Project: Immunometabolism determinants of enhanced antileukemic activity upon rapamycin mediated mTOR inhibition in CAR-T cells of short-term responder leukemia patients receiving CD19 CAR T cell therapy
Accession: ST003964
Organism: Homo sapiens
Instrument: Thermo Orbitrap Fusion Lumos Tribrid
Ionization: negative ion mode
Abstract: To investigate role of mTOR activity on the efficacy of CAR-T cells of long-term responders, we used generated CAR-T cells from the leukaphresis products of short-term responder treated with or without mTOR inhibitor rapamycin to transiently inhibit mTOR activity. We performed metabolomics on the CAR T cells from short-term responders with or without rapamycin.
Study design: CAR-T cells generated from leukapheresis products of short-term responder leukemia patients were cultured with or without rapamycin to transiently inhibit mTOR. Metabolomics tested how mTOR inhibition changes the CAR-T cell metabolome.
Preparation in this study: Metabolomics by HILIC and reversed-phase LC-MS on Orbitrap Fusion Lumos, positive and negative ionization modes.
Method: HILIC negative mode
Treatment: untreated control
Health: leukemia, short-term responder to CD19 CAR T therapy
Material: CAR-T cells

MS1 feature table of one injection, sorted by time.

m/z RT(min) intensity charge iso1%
290.969 9.67 2.4e5 - -
272.883 9.67 2.3e5 - -
263.052 9.67 1.8e5 - -
303.110 9.67 1.5e5 - -
339.040 9.67 1.3e5 - -
195.906 9.67 1.1e5 - -
145.051 9.67 7.1e4 - -
311.169 9.67 6.0e4 - -
100.004 9.67 5.7e4 - -
435.143 9.67 5.6e4 - -
329.081 9.67 4.9e4 - -
159.066 9.68 7.5e4 - -
325.184 9.68 7.2e4 - -
243.010 9.68 6.7e4 - -
248.973 9.68 6.2e4 - -
98.025 9.68 2.4e5 - -
156.997 9.68 1.4e5 - -
250.053 9.68 8.9e4 - -
307.086 9.68 5.1e4 - -
89.028 9.69 5.9e4 - -
115.040 9.70 2.1e5 - -
129.056 9.70 1.7e5 - -
298.070 9.71 2.8e5 1 12
116.934 9.72 5.0e4 - -
116.035 9.72 4.9e4 - -
155.002 9.73 4.6e5 - -
325.089 9.73 2.8e5 1 12
98.025 9.74 3.2e5 1 5
155.010 9.74 1.2e5 - -
114.921 9.74 8.0e4 - -
235.954 9.75 3.2e5 - -
218.103 9.75 1.6e5 1 12
201.906 9.75 4.9e4 - -
248.071 9.75 4.4e4 - -
196.902 9.76 8.3e4 - -
144.924 9.76 6.8e4 - -
212.090 9.76 4.5e4 - -
116.010 9.76 2.0e5 - -
201.026 9.76 8.1e4 - -
146.966 9.77 5.6e5 - -
170.833 9.77 3.3e5 - -
172.831 9.77 1.9e5 1 9
192.959 9.77 1.2e5 - -
130.051 9.77 9.6e4 - -
118.927 9.77 9.3e4 - -
213.880 9.77 8.2e4 - -
117.929 9.78 3.6e5 1 8
168.836 9.78 2.1e5 - -
114.934 9.78 1.6e5 - -
352.043 9.78 9.1e4 - -
282.084 9.78 7.4e4 - -
327.021 9.78 5.0e4 - -
325.024 9.79 1.4e5 - -
98.972 9.80 5.1e5 - -
114.920 9.80 7.7e4 - -
254.961 9.80 6.7e4 - -
349.069 9.80 6.2e4 - -
158.993 9.80 5.0e4 - -
218.006 9.80 4.5e4 - -
96.976 9.81 2.5e5 - -
116.972 9.81 1.3e5 - -
256.961 9.81 7.0e4 - -
118.970 9.81 5.4e4 - -
340.998 9.81 4.8e4 - -
196.994 9.82 2.7e5 - -
236.953 9.82 2.3e5 - -
154.947 9.82 1.4e5 - -
108.902 9.82 1.3e5 - -
174.954 9.82 1.1e5 - -
135.921 9.82 9.3e4 - -
110.899 9.82 7.7e4 - -
232.979 9.82 7.6e4 - -
239.008 9.82 6.4e4 - -
173.957 9.82 6.3e4 - -
143.991 9.82 5.8e4 - -
132.946 9.83 3.0e5 - -
263.052 9.83 2.1e5 - -
162.940 9.83 1.3e5 - -
134.944 9.83 9.9e4 - -
198.991 9.83 4.5e4 - -
221.031 9.84 2.7e5 - -
159.965 9.84 1.8e5 - -
87.020 9.84 1.7e5 - -
281.108 9.84 1.3e5 - -
244.083 9.84 1.2e5 - -
134.047 9.84 9.9e4 - -
262.093 9.84 8.1e4 - -
426.878 9.84 7.5e4 - -
273.979 9.84 6.0e4 - -
428.875 9.84 4.8e4 - -
147.068 9.85 1.1e5 - -
144.973 9.85 3.2e5 - -
233.087 9.85 8.3e4 - -
132.929 9.86 5.4e4 - -
210.963 9.87 8.6e4 - -
146.926 9.88 7.5e4 - -
156.721 9.88 6.4e4 - -
280.966 9.88 5.7e4 - -
159.124 9.88 4.9e4 - -
744.855 9.89 1.8e5 1 20
